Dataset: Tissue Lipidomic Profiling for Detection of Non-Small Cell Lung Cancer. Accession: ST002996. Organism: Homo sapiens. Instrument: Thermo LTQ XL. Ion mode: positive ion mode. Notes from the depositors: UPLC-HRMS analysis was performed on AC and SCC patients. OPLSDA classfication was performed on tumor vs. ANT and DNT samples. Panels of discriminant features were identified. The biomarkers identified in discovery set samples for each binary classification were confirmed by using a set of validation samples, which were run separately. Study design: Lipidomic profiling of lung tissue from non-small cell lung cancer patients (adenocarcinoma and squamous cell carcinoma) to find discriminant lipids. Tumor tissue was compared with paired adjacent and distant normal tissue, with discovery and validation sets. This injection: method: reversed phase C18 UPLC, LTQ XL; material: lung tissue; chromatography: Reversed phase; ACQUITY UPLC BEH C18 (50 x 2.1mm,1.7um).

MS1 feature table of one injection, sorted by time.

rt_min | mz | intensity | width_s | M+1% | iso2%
3.44 | 360.304 | 4.7e5 | 13 | - | -
3.44 | 623.643 | 3.9e5 | 17 | 51 | -
3.44 | 596.508 | 3.3e5 | 10 | - | -
3.44 | 353.352 | 1.8e5 | 13 | - | -
3.44 | 184.169 | 1.7e5 | 12 | - | -
3.44 | 265.252 | 1.6e5 | 13 | - | -
3.46 | 438.266 | 1.8e6 | 15 | 23 | -
3.46 | 303.304 | 1.2e6 | 13 | 24 | -
3.46 | 606.449 | 1.1e6 | 12 | 41 | -
3.46 | 355.367 | 9.0e5 | 15 | 29 | -
3.46 | 254.247 | 6.2e5 | 13 | - | -
3.46 | 240.232 | 5.0e5 | 15 | - | -
3.46 | 428.237 | 4.9e5 | 15 | - | -
3.46 | 774.560 | 4.8e5 | 17 | 59 | -
3.46 | 784.678 | 4.6e5 | 13 | 60 | -
3.46 | 619.612 | 4.1e5 | 22 | - | -
3.46 | 296.294 | 4.0e5 | 13 | - | -
3.46 | 168.917 | 3.9e5 | 13 | - | -
3.46 | 226.216 | 3.9e5 | 13 | - | -
3.46 | 397.390 | 3.7e5 | 20 | - | -
3.46 | 765.573 | 3.7e5 | 13 | - | -
3.46 | 212.201 | 3.5e5 | 15 | - | -
3.46 | 775.599 | 3.5e5 | 10 | 42 | -
3.46 | 681.682 | 3.2e5 | 15 | 43 | -
3.46 | 116.029 | 2.9e5 | 12 | - | -
3.46 | 381.383 | 2.8e5 | 12 | - | -
3.46 | 198.185 | 2.5e5 | 15 | - | -
3.46 | 169.168 | 2.4e5 | 12 | - | -
3.46 | 393.290 | 1.9e5 | 162 | - | -
3.46 | 767.570 | 1.9e5 | 13 | - | -
3.46 | 144.102 | 1.8e5 | 215 | - | -
3.46 | 151.096 | 1.7e5 | 58 | - | -
3.46 | 788.542 | 1.7e5 | 20 | - | -
3.46 | 819.590 | 1.6e5 | 28 | - | -
3.46 | 116.027 | 1.5e5 | 10 | - | -
3.46 | 339.015 | 1.3e5 | 12 | - | -
3.46 | 394.261 | 1.3e5 | 13 | - | -
3.46 | 756.516 | 1.3e5 | 15 | - | -
3.46 | 186.981 | 1.3e5 | 39 | - | -
3.46 | 210.084 | 1.2e5 | 134 | - | -
